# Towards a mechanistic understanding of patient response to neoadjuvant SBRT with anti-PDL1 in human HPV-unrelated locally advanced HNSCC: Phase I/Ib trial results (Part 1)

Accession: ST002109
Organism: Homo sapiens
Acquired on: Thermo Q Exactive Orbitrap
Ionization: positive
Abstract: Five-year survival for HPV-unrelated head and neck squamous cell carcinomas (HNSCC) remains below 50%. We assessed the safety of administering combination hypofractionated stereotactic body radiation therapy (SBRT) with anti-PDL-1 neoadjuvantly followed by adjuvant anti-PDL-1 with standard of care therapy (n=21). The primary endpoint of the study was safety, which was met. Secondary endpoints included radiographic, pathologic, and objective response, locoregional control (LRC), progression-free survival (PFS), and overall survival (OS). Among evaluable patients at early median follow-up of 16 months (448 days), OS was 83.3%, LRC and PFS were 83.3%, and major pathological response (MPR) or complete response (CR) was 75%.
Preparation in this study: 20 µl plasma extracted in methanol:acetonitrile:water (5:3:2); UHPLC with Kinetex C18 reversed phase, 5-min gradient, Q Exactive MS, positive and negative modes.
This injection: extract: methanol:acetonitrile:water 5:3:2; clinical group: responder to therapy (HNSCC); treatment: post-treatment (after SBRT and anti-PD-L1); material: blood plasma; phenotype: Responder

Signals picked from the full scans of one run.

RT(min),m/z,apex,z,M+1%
1.62,163.112,3.7e4,-,-
1.62,221.117,3.7e4,-,-
1.62,241.104,3.4e4,-,-
1.62,704.672,3.2e4,-,-
1.62,142.123,3.0e4,-,-
1.62,611.186,3.0e4,-,-
1.62,133.101,2.8e4,-,-
1.62,202.107,2.6e4,-,-
1.62,167.977,2.6e4,-,-
1.63,703.212,1.2e5,-,-
1.63,271.226,9.6e4,-,-
1.63,130.966,7.3e4,-,-
1.63,168.102,4.2e4,-,-
1.63,374.098,3.8e4,-,-
1.63,155.993,3.3e4,-,-
1.63,482.153,8.0e4,-,-
1.63,669.701,6.8e4,-,-
1.63,156.966,3.6e4,-,-
1.63,150.027,3.6e4,-,-
1.63,230.982,3.3e4,-,-
1.63,181.988,3.2e4,-,-
1.63,121.040,2.9e4,-,-
1.65,81.034,2.5e4,-,-
1.65,186.956,1.6e5,-,-
1.65,506.910,5.0e4,-,-
1.65,204.967,4.9e4,-,-
1.65,172.169,3.4e4,-,-
1.65,153.055,3.1e4,-,-
1.65,264.180,2.7e4,-,-
1.65,243.195,2.4e4,-,-
1.66,137.987,1.7e5,-,-
1.66,157.086,7.4e4,-,-
1.66,699.863,6.5e4,-,-
1.66,280.162,6.3e4,-,-
1.66,111.985,4.8e4,-,-
1.66,204.123,4.2e4,-,-
1.66,241.179,4.1e4,-,-
1.66,331.284,3.7e4,-,-
1.66,334.116,3.7e4,-,-
1.66,190.993,3.7e4,-,-
1.66,317.090,3.6e4,-,-
1.66,776.723,3.4e4,-,-
1.66,266.138,3.0e4,-,-
1.66,188.092,2.7e4,-,-
1.66,714.702,1.7e5,-,-
1.66,731.703,1.2e5,-,-
1.66,611.186,3.7e4,-,-
1.66,667.175,3.5e4,-,-
1.66,201.148,3.5e4,-,-
1.66,185.081,3.3e4,-,-
1.67,194.117,8.8e4,-,-
1.67,356.383,6.2e4,-,-
1.67,722.708,4.8e4,-,-
1.67,71.050,3.8e4,-,-
1.67,90.508,3.3e4,-,-
1.67,140.034,3.2e4,-,-
1.67,217.106,3.1e4,-,-
1.67,139.086,2.9e4,-,-
1.67,211.169,4.3e4,-,-
1.67,292.912,4.0e4,-,-
1.67,582.818,3.4e4,-,-
1.67,429.088,3.4e4,-,-
1.67,150.091,2.7e4,-,-
1.68,739.755,3.8e4,-,-
1.69,117.091,8.5e4,-,-
1.69,109.023,4.6e4,-,-
1.69,158.986,3.8e4,-,-
1.69,682.750,3.6e4,-,-
1.69,173.081,2.7e4,-,-
1.70,674.808,2.2e5,-,-
1.70,445.120,2.1e5,1,42
1.70,633.752,1.3e5,-,-
1.70,185.038,1.0e5,-,-
1.70,537.149,1.0e5,-,-
1.70,232.154,1.0e5,-,-
1.70,759.696,9.8e4,-,-
1.70,215.128,9.1e4,-,-
1.70,538.146,6.8e4,-,-
1.70,345.014,6.0e4,-,-
1.70,632.191,5.0e4,-,-
1.70,716.701,4.7e4,-,-
1.70,263.149,4.1e4,-,-
1.70,447.099,4.0e4,-,-
1.70,359.028,3.8e4,-,-
1.70,373.080,3.0e4,-,-
1.70,200.092,2.9e4,-,-
1.70,233.055,2.8e5,-,-
1.70,539.866,2.7e5,-,-
1.70,556.172,2.2e5,-,-
1.70,687.864,1.6e5,-,-
1.70,146.117,1.2e5,-,-
1.70,673.847,1.1e5,-,-
1.70,243.099,1.0e5,-,-
1.70,126.091,9.8e4,-,-
1.70,641.738,9.7e4,-,-
1.70,541.864,8.1e4,-,-
1.70,120.081,8.0e4,-,-
1.70,317.950,6.4e4,-,-
1.70,127.050,5.6e4,-,-
1.70,571.756,5.6e4,-,-
